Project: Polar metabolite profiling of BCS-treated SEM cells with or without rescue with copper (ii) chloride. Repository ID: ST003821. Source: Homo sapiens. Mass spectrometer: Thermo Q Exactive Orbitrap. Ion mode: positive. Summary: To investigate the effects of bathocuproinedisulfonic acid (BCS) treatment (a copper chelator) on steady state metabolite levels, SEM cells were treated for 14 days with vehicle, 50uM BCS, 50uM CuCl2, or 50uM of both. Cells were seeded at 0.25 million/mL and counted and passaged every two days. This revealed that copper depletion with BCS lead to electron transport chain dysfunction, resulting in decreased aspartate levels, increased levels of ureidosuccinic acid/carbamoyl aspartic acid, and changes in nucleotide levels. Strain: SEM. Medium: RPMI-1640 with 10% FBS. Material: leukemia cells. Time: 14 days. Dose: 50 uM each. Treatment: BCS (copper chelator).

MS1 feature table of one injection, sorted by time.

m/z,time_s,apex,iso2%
260.076,608,3.4e5,-
280.102,608,2.0e5,-
278.086,608,1.8e5,-
264.071,608,1.6e5,-
178.071,608,1.3e5,-
208.081,608,1.2e5,-
332.044,608,9.9e4,-
400.242,608,9.7e4,-
72.044,608,9.5e4,-
445.382,608,8.7e4,-
279.093,608,8.0e4,-
183.029,608,7.8e4,-
302.243,608,7.7e4,-
116.143,608,6.9e4,-
210.061,609,5.4e5,-
192.050,609,5.2e5,-
233.026,609,2.4e5,-
611.097,609,1.9e5,-
347.096,609,1.2e5,-
609.116,609,1.1e5,-
472.128,609,1.1e5,-
167.068,609,1.1e5,-
227.183,609,9.5e4,-
101.071,609,8.8e4,-
247.044,609,8.2e4,-
276.195,609,7.9e4,-
212.043,610,2.6e5,-
255.009,610,1.9e5,-
190.071,610,1.4e5,-
95.102,610,1.2e5,-
273.119,610,1.2e5,-
325.042,610,1.1e5,-
471.999,610,1.1e5,-
468.015,610,1.1e5,-
174.040,610,9.8e4,-
642.029,610,9.6e4,-
212.055,610,9.5e4,-
270.045,610,9.5e4,-
257.042,610,9.2e4,-
233.077,610,8.4e4,-
462.145,610,7.3e4,-
461.206,610,7.3e4,-
450.017,612,7.4e5,-
191.066,612,5.8e5,-
260.053,612,3.2e5,-
307.063,612,1.6e5,-
332.156,612,1.4e5,-
174.998,612,9.2e4,-
491.031,612,8.4e4,-
213.123,612,8.3e4,-
136.076,612,7.5e4,-
273.072,612,7.4e4,-
198.112,612,7.3e4,-
138.055,613,2.4e5,-
185.056,613,2.1e5,-
506.013,613,2.0e5,-
342.102,613,1.1e5,-
855.058,613,1.1e5,-
360.112,613,1.1e5,-
218.066,613,1.0e5,-
365.104,613,9.4e4,-
351.091,613,8.7e4,-
465.991,613,8.5e4,-
103.955,613,8.3e4,-
235.056,613,7.6e4,-
286.248,613,7.2e4,-
131.118,615,6.3e5,-
204.086,615,5.1e5,-
245.077,615,4.8e5,-
630.066,615,3.5e5,-
255.065,615,1.7e5,-
200.055,615,1.7e5,-
365.067,615,1.5e5,-
206.066,615,1.3e5,-
322.016,615,1.2e5,-
405.008,615,9.3e4,-
328.109,615,8.0e4,-
477.367,615,8.0e4,-
156.102,615,7.8e4,-
136.062,616,6.6e5,-
418.004,616,6.9e4,-
615.149,618,3.6e5,-
324.058,618,2.3e5,-
233.065,619,1.7e5,-
215.055,619,1.5e5,-
912.160,619,7.2e4,-
235.092,621,2.0e5,-
232.081,621,1.4e5,-
577.088,621,1.2e5,-
251.041,621,9.9e4,-
965.093,621,8.3e4,-
231.097,622,7.9e5,-
277.139,622,1.0e5,-
453.033,622,9.3e4,-
329.060,622,8.5e4,-
291.949,624,2.0e5,-
257.077,624,1.8e5,-
271.027,624,1.5e5,-
187.071,624,1.4e5,-
271.104,624,1.0e5,-
250.988,624,7.8e4,-
332.975,624,7.7e4,-
351.042,624,6.8e4,-
261.242,624,6.7e4,-
134.118,625,6.1e5,-
336.022,625,2.0e5,-
289.053,625,1.8e5,-
284.097,625,1.1e5,-
209.003,625,1.0e5,-
364.091,625,9.5e4,-
367.093,625,8.1e4,-
173.044,625,7.9e4,-
757.081,627,1.7e5,-
254.087,627,1.2e5,-
233.042,627,8.7e4,-
349.053,629,4.4e5,-
337.087,629,3.0e5,-
262.103,629,2.4e5,-
137.046,629,2.3e5,-
371.035,629,1.4e5,-
391.959,629,8.0e4,-
142.026,630,4.7e5,-
164.008,630,1.4e5,-
232.140,632,1.9e5,-
161.165,633,3.1e5,-
269.077,633,2.0e5,-
243.059,633,7.3e4,-
146.165,635,1.6e5,-
433.094,635,8.7e4,-
220.003,635,7.9e4,-
372.317,635,7.4e4,-
252.049,635,7.0e4,-
271.152,635,7.0e4,-
527.158,635,6.8e4,-
221.077,636,4.8e5,-
87.104,636,8.8e4,-
268.103,636,8.3e4,-
266.027,636,7.7e4,-
357.054,638,3.4e5,-
307.026,638,3.3e5,-
259.042,638,2.8e5,-
241.032,638,2.6e5,-
184.065,638,2.4e5,-
248.124,638,2.1e5,-
229.043,638,2.1e5,-
184.067,638,1.9e5,-
176.055,638,1.6e5,-
415.083,638,1.1e5,-
113.035,638,1.0e5,-
260.044,638,9.6e4,-
319.160,638,8.8e4,-
160.060,638,8.2e4,-
244.045,638,7.8e4,-
359.058,638,7.4e4,-
403.013,638,7.2e4,-
198.040,638,7.0e4,-
172.024,639,8.4e5,-
146.045,639,6.0e5,-
248.087,639,4.7e5,-
290.145,639,4.1e5,-
222.061,639,4.1e5,-
283.018,639,4.0e5,-
475.094,639,3.4e5,-
250.050,639,2.4e5,-
184.081,639,2.2e5,-
110.024,639,1.6e5,-
301.052,639,1.6e5,-
206.077,639,1.6e5,-
399.047,639,1.4e5,-
189.051,639,1.4e5,-
275.037,639,1.3e5,-
393.101,639,1.2e5,-
314.107,639,1.2e5,-
139.087,639,1.2e5,-
383.102,639,1.1e5,-
233.027,639,1.1e5,-
261.121,639,1.0e5,-
306.029,639,1.0e5,-
201.051,639,1.0e5,-
182.027,639,9.4e4,-
381.050,639,8.8e4,-
143.045,639,8.3e4,-
286.053,639,8.2e4,-
373.073,639,7.6e4,-
116.034,639,7.3e4,-
219.097,639,6.8e4,-
161.056,641,8.3e5,-
281.029,641,6.8e5,-
270.148,641,6.5e5,-
223.075,641,5.3e5,-
391.101,641,4.3e5,-
276.071,641,3.6e5,-
243.026,641,3.4e5,-
231.011,641,3.4e5,-
163.071,641,3.0e5,-
174.040,641,2.9e5,-
338.076,641,2.6e5,-
184.082,641,2.4e5,-
386.145,641,2.1e5,-
219.134,641,2.1e5,-
